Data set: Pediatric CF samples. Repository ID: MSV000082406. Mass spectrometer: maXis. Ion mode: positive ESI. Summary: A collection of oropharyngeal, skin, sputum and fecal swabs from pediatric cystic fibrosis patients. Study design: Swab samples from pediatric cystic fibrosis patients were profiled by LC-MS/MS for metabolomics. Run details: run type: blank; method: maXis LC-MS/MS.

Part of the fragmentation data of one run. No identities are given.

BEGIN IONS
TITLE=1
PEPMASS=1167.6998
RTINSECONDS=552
595.3415 100
673.3723 23
596.3451 22
593.3264 16
607.3466 11
614.6399 10
643.8479 8
685.7592 7
705.3812 7
151.1104 7
577.4379 7
608.3503 7
609.3193 7
181.0873 6
471.3760 6
962.6781 6
734.3175 6
252.1612 6
674.3691 6
799.5531 5
591.3677 5
782.6109 5
591.3197 5
764.3633 5
1165.0101 5
669.8354 5
1022.2965 5
261.1999 5
END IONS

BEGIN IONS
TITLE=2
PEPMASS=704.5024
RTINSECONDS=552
542.4426 100
540.4591 62
351.0730 60
543.4429 49
522.4498 30
701.4373 29
541.4579 27
317.0054 27
184.0775 26
702.5225 24
138.0920 21
688.4772 21
687.4810 20
271.2616 14
305.0661 14
391.0821 14
651.3607 14
226.9586 13
261.0267 13
369.0694 13
447.1128 12
211.1030 12
387.2445 12
384.3876 12
425.1423 12
389.2642 12
136.0750 12
169.0344 12
END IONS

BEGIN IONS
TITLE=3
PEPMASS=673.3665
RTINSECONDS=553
673.3658 100
407.2032 51
617.3011 20
408.2026 11
279.1190 10
277.0641 8
543.2266 7
671.4675 6
487.1708 6
280.1201 6
379.2066 5
499.2430 4
618.2953 4
251.1201 4
205.0507 4
600.2997 4
278.9826 4
488.1789 4
351.1591 3
361.2293 3
657.3677 3
393.1247 3
443.1885 3
599.3083 3
670.3790 3
379.1344 3
671.5138 3
177.0336 3
END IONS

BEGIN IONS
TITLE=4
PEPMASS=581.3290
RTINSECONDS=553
581.3295 100
479.2640 20
579.4175 19
407.2097 12
99.0792 11
257.1015 11
223.0267 10
251.0124 9
374.1491 9
451.8006 9
578.3868 8
169.1219 8
481.2786 8
525.2627 8
210.1148 8
93.0711 7
381.3143 7
205.0633 7
523.3403 7
227.0901 7
422.2158 7
308.1906 7
281.0059 7
547.3094 7
265.0019 7
351.1548 7
235.9984 6
303.0485 6
END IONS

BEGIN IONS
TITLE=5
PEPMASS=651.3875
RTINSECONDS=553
278.9885 100
335.0492 23
279.9941 22
353.0653 20
297.0025 15
465.1992 10
409.1296 10
232.9839 10
251.0031 9
207.0048 8
263.0671 8
137.1341 7
649.4985 6
133.0874 6
399.3149 6
651.3817 6
649.3431 5
343.1660 5
289.0490 5
252.0005 5
454.2823 5
307.0398 5
263.1750 5
337.0998 5
648.4250 5
309.2780 5
225.0751 4
260.9976 4
END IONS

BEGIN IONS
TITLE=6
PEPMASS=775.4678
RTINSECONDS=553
775.4732 100
184.0720 83
773.3889 52
773.6163 10
772.5049 7
431.1144 6
773.5503 6
315.1004 6
718.3362 5
717.3032 4
527.2404 4
133.0945 4
327.2316 4
487.1607 3
531.3704 3
661.2587 3
425.2063 3
186.0757 3
337.1023 3
773.9658 3
772.6157 3
275.0193 3
93.0723 3
149.1375 3
576.5018 3
263.1609 3
293.0632 3
264.2631 3
END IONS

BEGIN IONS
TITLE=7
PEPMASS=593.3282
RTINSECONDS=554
593.3305 100
257.0286 61
537.2610 32
539.2768 20
538.2615 14
258.0345 10
183.0259 10
481.2113 9
519.2518 8
239.0163 8
591.3830 7
211.0239 6
133.1033 6
361.1176 6
494.2929 5
293.2453 5
463.1932 5
408.1404 5
507.7798 5
215.1801 5
313.0919 5
310.3062 5
521.2930 5
277.1011 5
199.1298 5
149.1475 4
403.2452 4
139.0397 4
END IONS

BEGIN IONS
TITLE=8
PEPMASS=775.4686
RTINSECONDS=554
775.4722 100
184.0720 73
773.3864 43
185.0765 7
133.0838 6
186.0741 6
527.2293 5
325.1963 4
772.6486 4
463.2457 4
175.1471 4
187.0653 4
291.1498 4
691.9642 4
269.0635 4
495.2158 4
773.5344 4
107.0883 3
717.3419 3
365.1372 3
315.0962 3
397.3983 3
141.0687 3
163.1085 3
338.1054 3
265.1326 3
113.0602 3
741.4242 3
END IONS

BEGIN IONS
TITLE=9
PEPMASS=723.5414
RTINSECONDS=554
721.3734 100
175.1344 67
542.4385 53
184.0760 42
233.1740 41
157.1220 32
721.5953 31
117.0898 31
349.2499 28
447.2894 22
721.4777 21
407.3015 20
408.3035 20
505.3290 19
543.4480 19
720.5693 19
291.2138 16
273.1846 15
173.1158 15
186.1261 13
465.3398 13
389.2491 12
541.3815 12
313.1946 12
553.4312 12
409.3461 12
622.4076 11
227.1218 11
END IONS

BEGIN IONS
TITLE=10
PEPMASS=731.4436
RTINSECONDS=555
731.4426 100
728.4932 34
184.0714 31
728.9970 30
729.4998 21
729.3876 6
109.1017 3
177.1167 3
727.4626 3
188.1084 3
205.1938 2
387.1160 2
405.2294 2
491.4193 2
729.2693 2
351.0986 2
417.2233 2
283.2096 2
455.3114 2
561.3650 2
121.1135 2
289.1822 2
175.1166 2
95.0908 2
142.0869 2
698.4668 2
393.2181 2
334.2085 2
END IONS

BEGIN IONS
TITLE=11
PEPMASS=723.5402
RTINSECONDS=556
175.1315 100
721.3758 95
233.1726 62
447.2959 61
117.0927 55
291.2114 45
407.2957 36
542.4456 35
721.4987 34
184.0735 32
621.4110 31
349.2590 28
563.3744 23
115.0749 23
299.7297 23
197.1126 22
215.1596 21
234.1774 21
331.2063 19
87.0451 19
389.2504 19
720.6050 19
425.3116 18
679.4576 18
429.2824 17
204.1503 17
721.4434 16
270.7023 15
END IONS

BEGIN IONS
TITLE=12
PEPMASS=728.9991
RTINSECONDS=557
728.9963 100
447.2907 31
175.1316 27
291.2149 27
505.3366 23
244.1629 22
117.0906 22
726.5140 20
233.1722 20
157.1217 17
621.4193 16
506.3377 16
726.5642 14
313.1989 13
389.2479 13
186.1218 12
563.3820 10
273.1819 10
215.1453 9
503.3173 9
487.3130 9
99.0791 9
554.4305 9
331.2098 8
726.4446 8
445.2678 8
553.4210 8
234.1774 8
END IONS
